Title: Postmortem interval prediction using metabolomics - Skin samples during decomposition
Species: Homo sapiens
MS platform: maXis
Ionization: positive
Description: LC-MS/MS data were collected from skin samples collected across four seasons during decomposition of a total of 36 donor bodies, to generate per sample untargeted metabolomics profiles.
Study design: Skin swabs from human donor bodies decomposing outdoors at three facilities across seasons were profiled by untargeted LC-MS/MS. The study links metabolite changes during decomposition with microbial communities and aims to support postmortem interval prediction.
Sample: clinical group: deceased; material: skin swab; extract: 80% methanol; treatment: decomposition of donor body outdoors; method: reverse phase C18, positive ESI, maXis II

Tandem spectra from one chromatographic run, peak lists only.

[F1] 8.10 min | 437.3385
above 25% of base peak: m/z 437.3374
below 5%: m/z 435.1763,422.3644,419.3189,419.2853,417.2063,401.3011,309.1854,299.2273,283.2241,255.1469,254.1991,245.2363,233.1211,231.1631,227.1773,217.1580,215.1468,211.1135,201.1491,191.1795,187.0745,185.0486,182.1101,169.1122,143.0202,135.1154,98.9776

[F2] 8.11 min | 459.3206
above 25% of base peak: m/z 459.3271
5-25%: m/z 289.2612,220.1573,189.1613,175.0289,151.1171,109.0986
below 5%: m/z 457.2568,442.3258,441.3548,430.2787,423.3742,353.2875,343.2939,287.2423,283.1686,272.8882,256.0866,235.2360,224.1689,217.1967,213.1693,212.1534,171.0845,167.0980,161.1344,123.0761,95.0870

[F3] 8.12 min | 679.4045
above 25% of base peak: m/z 679.4086,365.1286,365.0970
5-25%: m/z 660.5096,633.5024,625.3572,471.2543,469.3826,409.4072,379.3448,367.1372,349.2550,337.1232,317.2413,284.1657,277.2101,271.0959,234.1889,228.1340,213.1076,201.1248,187.1206,175.1286,175.1027,173.1373,117.0903,101.1001,97.0628

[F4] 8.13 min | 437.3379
above 25% of base peak: m/z 437.3397
5-25%: m/z 422.3873,420.3158,419.1873,355.3509,307.2390,299.1819,283.2107,263.1534,213.1294,211.1462,207.1780,177.1599,135.0845,109.1027

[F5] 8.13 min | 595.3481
above 25% of base peak: m/z 595.3438
5-25%: m/z 593.5429,593.5081,592.4068,592.3660,540.2798,467.3437,421.3771,421.3516,395.3514,387.3281,384.3120,345.1209,293.1928,271.2328,268.0926,261.2176,258.0295,219.1376,201.1644,189.1250,157.0936,135.1192,135.0984,121.0757,111.1129,109.1017,93.0736

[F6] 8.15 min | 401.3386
above 25% of base peak: m/z 401.3338
5-25%: m/z 399.3186,399.2745,383.3403,383.3110,341.2850,303.2618,291.2681,289.2683,225.1678,203.1914,189.1230,175.1087,175.0958,173.1321,160.0900,159.1209,117.0623,109.1045
below 5%: m/z 381.2987,314.2607,293.2845,193.1953,187.1510,179.1704,161.0984,135.0536,95.0853

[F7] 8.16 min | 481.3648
above 25% of base peak: m/z 479.4193,479.3532,479.2173,465.3881,465.3228,460.3374,439.3076,433.3745,433.2994,334.1754,327.1906,287.1870,283.1635,263.2349,235.1685,227.1272,227.0936,223.2034,209.1041,207.1753,192.1320,191.0582,189.0865,188.1328,159.0968,156.0695,136.1258,133.0813

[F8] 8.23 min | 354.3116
above 25% of base peak: m/z 354.3159,332.3018,331.3001,314.2919,313.2935
5-25%: m/z 339.2219,337.3303,331.2445,331.2100,310.3150,309.3229,296.2922,131.0816,97.1010,95.0211

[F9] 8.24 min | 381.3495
above 25% of base peak: m/z 381.3470
5-25%: m/z 361.1498,353.3104,301.2837,262.2434,261.2505,258.2061,255.2131,233.2263,232.2094,227.1758,219.2220,204.1856,201.1620,187.1413,185.1131,173.1330,173.1147,172.1114,160.1212,147.1187,145.0746,133.1028,133.0807,125.1333,119.0879,97.1033,95.0881

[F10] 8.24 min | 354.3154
above 25% of base peak: m/z 354.3182,331.3001
5-25%: m/z 352.2863,350.3010,349.3103,349.2568,333.3067,332.3154,332.2864,332.2542,331.2475,314.3068,314.2726,313.2681,313.2164,310.9361,310.8990,310.7377,298.1614,255.2045,147.0844,145.0874,132.0824,129.0791,127.1157,113.0860,101.0420,99.0534

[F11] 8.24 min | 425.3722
above 25% of base peak: m/z 425.3665,423.2792,409.3401,407.3564,391.3116,379.3056,293.1011,271.2128,271.1525,269.2426,261.1904,239.2356,231.1936,217.1906,203.1629,191.1338,189.1252,180.9833,169.0864,167.1776,163.1438,143.0743,143.0427,125.0575,109.0999,107.0883,97.0649,95.0874

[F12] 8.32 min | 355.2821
above 25% of base peak: m/z 353.2717,349.2845,332.2952,331.3024,331.2086,313.2763,222.0472,127.1018
5-25%: m/z 350.3314

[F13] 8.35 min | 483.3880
above 25% of base peak: m/z 483.3808
5-25%: m/z 481.3993,481.3593
below 5%: m/z 481.5583,465.3931,465.3710,464.3847,463.3327,424.2142,421.3338,348.2530,329.2732,329.2342,299.0699,288.1732,282.1861,267.2676,266.1754,250.0151,213.1540,212.1209,211.1544,194.1088,167.0871,165.1252,163.0728,149.1118,83.0834

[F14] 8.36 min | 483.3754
above 25% of base peak: m/z 483.3781
5-25%: m/z 481.3609,272.2990,176.1225
below 5%: m/z 481.4179,481.3201,481.2415,467.3479,465.3459,446.3599,444.2465,427.3318,422.3384,382.1963,381.3324,313.2731,273.1684,264.2423,255.0642,233.0686,211.0964,199.1286,187.9772,173.0927,147.0929,138.1005,133.0536,118.0949

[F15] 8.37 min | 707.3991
above 25% of base peak: m/z 707.4056,365.1477,233.1722,175.1402,117.0862
5-25%: m/z 705.5131,705.3547,704.5290,651.3120,617.3792,575.2869,517.3836,467.3191,454.7423,407.2641,366.1250,337.0937,309.2166,305.0420,259.1339,227.1358,199.1666,157.1252,157.0983,135.0887,109.1032,103.0908,101.0994

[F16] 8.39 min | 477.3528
above 25% of base peak: m/z 477.3572
5-25%: m/z 475.2918,459.3873,445.3574,444.3862,443.3930,437.2984,425.3647,397.3623,370.3225,311.0535,301.2496,240.1045,239.1750,222.2346,217.1929,183.1438,174.1147,165.1686,163.1349,163.1072,161.1230,158.1100,151.0672,125.0992,110.0950,105.0765,95.0874

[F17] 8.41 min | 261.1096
above 25% of base peak: m/z 261.1091
5-25%: m/z 185.1128,120.4226

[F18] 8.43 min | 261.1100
above 25% of base peak: m/z 261.1080
5-25%: m/z 259.0888

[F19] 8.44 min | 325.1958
above 25% of base peak: m/z 306.2018,247.1497,177.1619

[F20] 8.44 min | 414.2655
above 25% of base peak: m/z 412.3701,396.3689,395.3681,255.2112,173.1302,161.1320
5-25%: m/z 254.1965,242.1976,241.1848,235.2289,219.1712,214.1701,205.1577,203.1832,199.1433,199.1241,191.1489,177.1347,175.1512,175.0877,173.1031,171.1138,163.1071,159.1113,149.1351,147.1195,125.1407,111.1114

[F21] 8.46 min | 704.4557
above 25% of base peak: m/z 614.3654,613.3608,427.1638,315.0340,297.0245,251.0232,225.0378
5-25%: m/z 702.5626,651.3475,615.3555,611.3357,539.2814,537.2388,483.2090,371.1027,365.1314,316.0398,313.0034,299.0341,295.0153,287.0312,269.0322,266.9865,249.0066,223.0309,221.0066,207.0354,179.0329

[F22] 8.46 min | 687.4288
above 25% of base peak: m/z 613.3546,483.2141,427.1577,315.0377,298.0169,297.0240,251.0137
5-25%: m/z 617.4391,614.3714,557.2147,484.2102,481.1989,426.1567,425.1526,371.0966,323.0756,294.9972,278.9854,269.0273,267.0088,248.9925,227.0415,225.0366,223.0328,223.0152,207.0211,179.0305,177.0189

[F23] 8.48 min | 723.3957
above 25% of base peak: m/z 723.3907
5-25%: m/z 721.4764,667.3528,612.2941,611.2677,611.2121,499.1283,465.2181,465.1839,439.2527,337.1534,333.0410,315.0300
below 5%: m/z 667.3077,555.2159,555.1575,500.1559,481.1207,474.2796,422.3246,387.2279,381.2779,371.2664,301.0840,281.1739,259.0928,219.0349,209.1016

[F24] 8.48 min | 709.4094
above 25% of base peak: m/z 709.4151,707.3950,365.1353
5-25%: m/z 707.5385,707.3326,707.2043,679.4423,653.3649,616.3821,577.2055,521.3313,495.2053,454.3163,421.3136,313.2065,287.0438,265.1423,251.0209,211.1710,203.0007,175.1204,175.0866,171.1138,145.0761,145.0517,125.1251,113.0644,101.0640

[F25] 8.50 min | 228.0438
above 25% of base peak: m/z 228.0441
5-25%: m/z 209.1504,202.9762,186.9435
below 5%: m/z 101.1292,90.9754

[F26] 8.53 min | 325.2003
above 25% of base peak: m/z 323.1714,320.1375,307.1823,283.2057,267.1945,225.1472

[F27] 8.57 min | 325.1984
above 25% of base peak: m/z 325.1969
5-25%: m/z 323.3380,306.1808,269.1328,125.1297,123.1127

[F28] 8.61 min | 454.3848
above 25% of base peak: m/z 454.3806,452.3745,436.3882,436.3357,418.3645,406.3682,297.2266,269.1065,196.1326
5-25%: m/z 452.3391,437.3799,408.3210,397.3493,318.2859,301.2458,296.2321,264.2638,264.2307,263.2222,226.1266,216.1449,201.0812,191.1613,181.1160,179.1074,155.1265,126.0946,123.1192

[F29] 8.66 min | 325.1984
above 25% of base peak: m/z 325.2013
5-25%: m/z 323.3037,323.2059,273.2221,256.2101,239.1987,237.1390,157.1148,133.0998

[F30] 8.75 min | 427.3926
above 25% of base peak: m/z 427.3875,425.3727,410.3446,409.3431,231.2134,217.1892,177.1570,173.0952,127.1153
5-25%: m/z 412.2986,411.3699,325.2838,297.2509,275.2390,272.2354,269.1963,252.1858,195.1160,163.1199,161.0806,152.1457,149.1326,135.0993,133.0989,109.1011,109.0826,107.0849,95.0656
